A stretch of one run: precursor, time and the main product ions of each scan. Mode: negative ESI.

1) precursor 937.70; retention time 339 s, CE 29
| m/z | rel. int. |
|---|---|
| 497.31 | 4 |
| 540.24 | 4 |
| 555.24 | 45 |
| 628.32 | 5 |
| 629.25 | 2 |
| 905.43 | 7 |
| 907.57 | 100 |
| 908.60 | 58 |

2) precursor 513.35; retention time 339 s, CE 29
| m/z | rel. int. |
|---|---|
| 253.14 | 10 |
| 277.20 | 100 |

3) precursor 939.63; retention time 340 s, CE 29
| m/z | rel. int. |
|---|---|
| 497.25 | 4 |
| 498.28 | 2 |
| 555.42 | 14 |
| 556.36 | 15 |
| 628.38 | 3 |
| 629.35 | 2 |
| 907.54 | 100 |
| 908.60 | 73 |
| 909.61 | 36 |
| 910.73 | 2 |

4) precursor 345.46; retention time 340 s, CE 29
| m/z | rel. int. |
|---|---|
| 313.19 | 100 |
| 314.21 | 24 |
| 331.28 | 29 |
| 332.42 | 7 |

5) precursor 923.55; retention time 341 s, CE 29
| m/z | rel. int. |
|---|---|
| 468.27 | 9 |
| 469.29 | 2 |
| 482.23 | 22 |
| 483.30 | 23 |
| 484.24 | 4 |
| 496.42 | 4 |
| 497.38 | 23 |
| 498.42 | 7 |
| 526.38 | 6 |
| 537.33 | 3 |
| 540.61 | 5 |
| 541.36 | 49 |
| 551.23 | 3 |
| 555.23 | 32 |
| 582.34 | 2 |
| 597.33 | 6 |
| 613.45 | 20 |
| 614.38 | 15 |
| 615.48 | 4 |
| 627.21 | 7 |
| 628.27 | 3 |
| 891.02 | 3 |
| 891.63 | 7 |
| 893.63 | 100 |
| 894.61 | 43 |
| 905.52 | 6 |

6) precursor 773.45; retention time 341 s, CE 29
| m/z | rel. int. |
|---|---|
| 277.19 | 100 |
| 513.11 | 10 |

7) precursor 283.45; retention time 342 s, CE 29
| m/z | rel. int. |
|---|---|
| 221.26 | 3 |
| 232.92 | 2 |
| 239.20 | 6 |
| 240.92 | 2 |
| 264.34 | 3 |
| 265.23 | 91 |
| 266.20 | 18 |
| 283.22 | 100 |

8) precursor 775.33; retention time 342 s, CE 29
| m/z | rel. int. |
|---|---|
| 277.18 | 100 |
| 278.20 | 13 |
| 513.03 | 9 |
| 514.24 | 2 |

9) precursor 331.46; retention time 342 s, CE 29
| m/z | rel. int. |
|---|---|
| 313.31 | 100 |
| 314.33 | 23 |
| 331.26 | 26 |

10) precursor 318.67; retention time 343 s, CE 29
| m/z | rel. int. |
|---|---|
| 297.67 | 13 |
| 298.58 | 63 |
| 299.50 | 6 |
| 318.64 | 100 |

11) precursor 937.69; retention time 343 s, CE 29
| m/z | rel. int. |
|---|---|
| 497.25 | 4 |
| 540.37 | 3 |
| 555.24 | 46 |
| 627.42 | 2 |
| 628.29 | 4 |
| 905.59 | 7 |
| 907.75 | 100 |
| 908.63 | 43 |

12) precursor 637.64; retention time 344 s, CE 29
| m/z | rel. int. |
|---|---|
| 265.19 | 2 |
| 317.55 | 100 |
| 318.53 | 89 |
| 319.68 | 2 |
| 339.34 | 7 |
| 382.43 | 4 |
| 394.38 | 7 |
| 505.40 | 11 |
| 506.46 | 6 |
| 637.60 | 2 |

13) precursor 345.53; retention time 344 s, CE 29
| m/z | rel. int. |
|---|---|
| 313.28 | 100 |
| 314.31 | 21 |
| 331.29 | 28 |
| 332.35 | 7 |

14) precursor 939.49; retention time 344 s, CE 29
| m/z | rel. int. |
|---|---|
| 497.32 | 5 |
| 555.18 | 32 |
| 556.28 | 20 |
| 628.24 | 4 |
| 629.35 | 3 |
| 905.58 | 4 |
| 906.84 | 9 |
| 907.72 | 100 |
| 908.65 | 70 |
| 909.64 | 39 |

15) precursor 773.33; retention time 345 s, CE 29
| m/z | rel. int. |
|---|---|
| 277.16 | 100 |
| 513.32 | 8 |
| 641.61 | 3 |

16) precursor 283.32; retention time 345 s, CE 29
| m/z | rel. int. |
|---|---|
| 128.89 | 3 |
| 263.96 | 3 |
| 265.17 | 77 |
| 266.21 | 6 |
| 283.34 | 100 |

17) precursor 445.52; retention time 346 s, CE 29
| m/z | rel. int. |
|---|---|
| 191.02 | 12 |
| 295.27 | 5 |
| 313.28 | 100 |
| 314.38 | 19 |
| 331.28 | 18 |
| 332.29 | 5 |
| 415.45 | 36 |
| 416.42 | 13 |
| 427.41 | 16 |
| 428.38 | 4 |

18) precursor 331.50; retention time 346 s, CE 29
| m/z | rel. int. |
|---|---|
| 313.33 | 100 |
| 314.29 | 24 |
| 331.32 | 25 |

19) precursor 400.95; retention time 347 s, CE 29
| m/z | rel. int. |
|---|---|
| 175.07 | 4 |
| 175.83 | 3 |
| 191.06 | 3 |
| 194.73 | 5 |
| 196.24 | 3 |
| 267.13 | 14 |
| 269.96 | 3 |
| 283.16 | 100 |
| 295.04 | 4 |
| 311.43 | 33 |
| 315.29 | 3 |
| 317.62 | 18 |
| 325.24 | 3 |
| 326.21 | 21 |
| 327.38 | 17 |
| 329.44 | 5 |
| 331.34 | 13 |
| 333.41 | 5 |
| 335.35 | 3 |
| 354.06 | 4 |
| 355.47 | 3 |
| 357.42 | 15 |
| 369.39 | 11 |
| 371.48 | 3 |
| 383.73 | 6 |
| 384.88 | 17 |
| 385.53 | 8 |
| 390.88 | 5 |

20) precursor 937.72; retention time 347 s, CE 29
| m/z | rel. int. |
|---|---|
| 497.26 | 4 |
| 540.33 | 3 |
| 555.31 | 45 |
| 628.29 | 4 |
| 905.56 | 6 |
| 907.59 | 100 |
| 908.62 | 46 |

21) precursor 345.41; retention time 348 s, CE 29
| m/z | rel. int. |
|---|---|
| 313.23 | 100 |
| 314.23 | 24 |
| 331.29 | 29 |
| 332.30 | 7 |

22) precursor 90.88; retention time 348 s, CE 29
| m/z | rel. int. |
|---|---|
| 58.90 | 1 |
| 70.73 | 1 |
| 88.83 | 2 |
| 90.76 | 100 |

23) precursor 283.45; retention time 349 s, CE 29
| m/z | rel. int. |
|---|---|
| 239.07 | 2 |
| 247.20 | 2 |
| 250.90 | 2 |
| 265.27 | 69 |
| 266.33 | 18 |
| 283.22 | 100 |

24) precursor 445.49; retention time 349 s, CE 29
| m/z | rel. int. |
|---|---|
| 190.96 | 12 |
| 295.27 | 5 |
| 313.37 | 100 |
| 314.36 | 18 |
| 331.33 | 19 |
| 332.41 | 5 |
| 415.34 | 39 |
| 416.35 | 13 |
| 427.45 | 15 |
| 428.49 | 5 |

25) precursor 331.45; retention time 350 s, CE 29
| m/z | rel. int. |
|---|---|
| 313.31 | 100 |
| 314.31 | 21 |
| 331.22 | 24 |

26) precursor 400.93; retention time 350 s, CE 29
| m/z | rel. int. |
|---|---|
| 145.83 | 26 |
| 152.83 | 11 |
| 229.24 | 11 |
| 247.17 | 11 |
| 262.20 | 11 |
| 267.23 | 10 |
| 280.37 | 9 |
| 283.32 | 74 |
| 294.37 | 12 |
| 295.01 | 8 |
| 311.28 | 67 |
| 312.63 | 5 |
| 314.48 | 18 |
| 316.26 | 11 |
| 328.36 | 11 |
| 331.19 | 5 |
| 357.09 | 11 |
| 358.43 | 12 |
| 359.60 | 6 |
| 368.21 | 15 |
| 370.33 | 6 |
| 371.15 | 15 |
| 381.15 | 13 |
| 382.26 | 17 |
| 383.46 | 100 |
| 385.28 | 13 |
| 387.73 | 45 |
| 391.49 | 24 |

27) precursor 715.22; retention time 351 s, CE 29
| m/z | rel. int. |
|---|---|
| 283.11 | 100 |
| 532.67 | 3 |
| 533.63 | 11 |
| 551.62 | 5 |

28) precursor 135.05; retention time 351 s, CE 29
| m/z | rel. int. |
|---|---|
| 90.80 | 100 |
| 134.90 | 8 |

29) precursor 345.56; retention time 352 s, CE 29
| m/z | rel. int. |
|---|---|
| 313.26 | 100 |
| 314.24 | 23 |
| 331.29 | 28 |
| 332.33 | 9 |

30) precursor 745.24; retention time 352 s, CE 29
| m/z | rel. int. |
|---|---|
| 249.22 | 42 |
| 277.19 | 100 |
| 279.32 | 2 |
| 485.26 | 5 |
| 507.36 | 49 |
| 508.40 | 11 |
| 513.18 | 8 |

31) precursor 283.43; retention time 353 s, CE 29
| m/z | rel. int. |
|---|---|
| 265.21 | 96 |
| 266.27 | 14 |
| 283.31 | 100 |

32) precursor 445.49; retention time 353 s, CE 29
| m/z | rel. int. |
|---|---|
| 191.06 | 12 |
| 295.28 | 5 |
| 313.30 | 100 |
| 314.34 | 20 |
| 331.33 | 20 |
| 332.42 | 5 |
| 415.37 | 40 |
| 416.32 | 13 |
| 427.46 | 13 |
| 428.53 | 5 |

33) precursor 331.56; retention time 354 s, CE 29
| m/z | rel. int. |
|---|---|
| 313.30 | 100 |
| 314.28 | 23 |
| 331.26 | 24 |

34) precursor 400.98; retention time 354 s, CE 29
| m/z | rel. int. |
|---|---|
| 145.75 | 11 |
| 155.18 | 19 |
| 214.01 | 26 |
| 266.10 | 21 |
| 269.03 | 33 |
| 275.46 | 19 |
| 277.31 | 11 |
| 280.15 | 18 |
| 283.22 | 100 |
| 289.59 | 12 |
| 293.40 | 13 |
| 310.96 | 79 |
| 312.25 | 11 |
| 317.35 | 16 |
| 324.93 | 17 |
| 339.38 | 22 |
| 356.45 | 39 |
| 357.21 | 61 |
| 358.54 | 12 |
| 369.44 | 44 |
| 370.28 | 22 |
| 373.44 | 17 |
| 381.86 | 17 |
| 382.46 | 14 |
| 383.35 | 48 |
| 384.20 | 47 |
| 385.29 | 73 |
| 400.75 | 57 |

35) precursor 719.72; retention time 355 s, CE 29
| m/z | rel. int. |
|---|---|
| 253.21 | 2 |
| 255.22 | 5 |
| 483.35 | 100 |
| 484.46 | 13 |
| 627.67 | 8 |
| 628.68 | 33 |
| 629.71 | 12 |
| 630.75 | 2 |
| 702.79 | 4 |

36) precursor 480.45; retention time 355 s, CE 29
| m/z | rel. int. |
|---|---|
| 408.87 | 33 |
| 409.49 | 100 |
| 410.39 | 28 |
| 421.37 | 3 |
| 423.47 | 9 |
| 424.34 | 86 |
| 425.38 | 24 |
| 437.44 | 4 |

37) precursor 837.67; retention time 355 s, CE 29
| m/z | rel. int. |
|---|---|
| 559.28 | 100 |
| 560.32 | 26 |
| 577.45 | 3 |

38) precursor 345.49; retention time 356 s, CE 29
| m/z | rel. int. |
|---|---|
| 313.30 | 100 |
| 314.33 | 23 |
| 331.33 | 29 |
| 332.34 | 8 |

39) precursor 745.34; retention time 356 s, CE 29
| m/z | rel. int. |
|---|---|
| 249.22 | 36 |
| 253.14 | 3 |
| 277.17 | 77 |
| 279.13 | 5 |
| 415.24 | 2 |
| 485.28 | 4 |
| 507.34 | 100 |
| 508.31 | 25 |
| 509.34 | 4 |
| 513.11 | 6 |
| 655.71 | 2 |
| 743.74 | 8 |

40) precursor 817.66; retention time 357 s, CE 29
| m/z | rel. int. |
|---|---|
| 537.32 | 100 |
| 538.35 | 20 |
| 561.38 | 53 |
| 562.35 | 12 |

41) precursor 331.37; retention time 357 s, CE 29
| m/z | rel. int. |
|---|---|
| 313.24 | 100 |
| 314.22 | 23 |
| 331.30 | 25 |

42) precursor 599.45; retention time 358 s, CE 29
| m/z | rel. int. |
|---|---|
| 299.09 | 6 |
| 523.55 | 5 |
| 541.41 | 100 |
| 581.41 | 80 |

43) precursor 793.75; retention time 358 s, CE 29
| m/z | rel. int. |
|---|---|
| 224.97 | 4 |
| 537.44 | 100 |
| 538.46 | 23 |
| 539.44 | 4 |
| 555.45 | 3 |
| 701.73 | 8 |

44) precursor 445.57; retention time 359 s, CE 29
| m/z | rel. int. |
|---|---|
| 191.04 | 12 |
| 295.30 | 5 |
| 313.34 | 100 |
| 314.28 | 22 |
| 331.36 | 20 |
| 332.34 | 5 |
| 415.32 | 43 |
| 416.36 | 13 |
| 427.42 | 14 |
| 428.58 | 5 |

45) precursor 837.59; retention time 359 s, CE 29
| m/z | rel. int. |
|---|---|
| 559.44 | 100 |
| 560.44 | 22 |
| 577.40 | 2 |

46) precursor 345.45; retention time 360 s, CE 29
| m/z | rel. int. |
|---|---|
| 313.21 | 100 |
| 314.22 | 23 |
| 331.16 | 30 |
| 332.26 | 8 |

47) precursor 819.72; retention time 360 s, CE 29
| m/z | rel. int. |
|---|---|
| 537.33 | 100 |
| 538.37 | 45 |
| 539.37 | 18 |
| 540.28 | 3 |
| 555.26 | 3 |
| 561.28 | 73 |
| 562.36 | 36 |
| 563.34 | 13 |
| 817.64 | 20 |

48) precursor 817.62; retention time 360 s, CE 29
| m/z | rel. int. |
|---|---|
| 537.32 | 100 |
| 538.37 | 22 |
| 555.47 | 2 |
| 561.36 | 81 |
| 562.34 | 19 |

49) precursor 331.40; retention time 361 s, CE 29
| m/z | rel. int. |
|---|---|
| 313.31 | 100 |
| 314.30 | 23 |
| 331.26 | 26 |

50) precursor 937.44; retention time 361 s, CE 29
| m/z | rel. int. |
|---|---|
| 540.32 | 7 |
| 555.22 | 88 |
| 627.34 | 4 |
| 628.30 | 3 |
| 657.24 | 3 |
| 907.63 | 100 |
| 908.70 | 13 |

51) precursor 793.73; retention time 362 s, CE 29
| m/z | rel. int. |
|---|---|
| 225.04 | 4 |
| 537.35 | 100 |
| 538.39 | 24 |
| 539.46 | 4 |
| 555.33 | 3 |
| 701.63 | 7 |
| 702.65 | 2 |

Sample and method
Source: Nicotiana tabacum
Method: LC-MS negative ion mode, Thermo LTQ
Strain: White Burley
Material: leaf
Project: M-CMV infected Nicotiana tabacum
Accession: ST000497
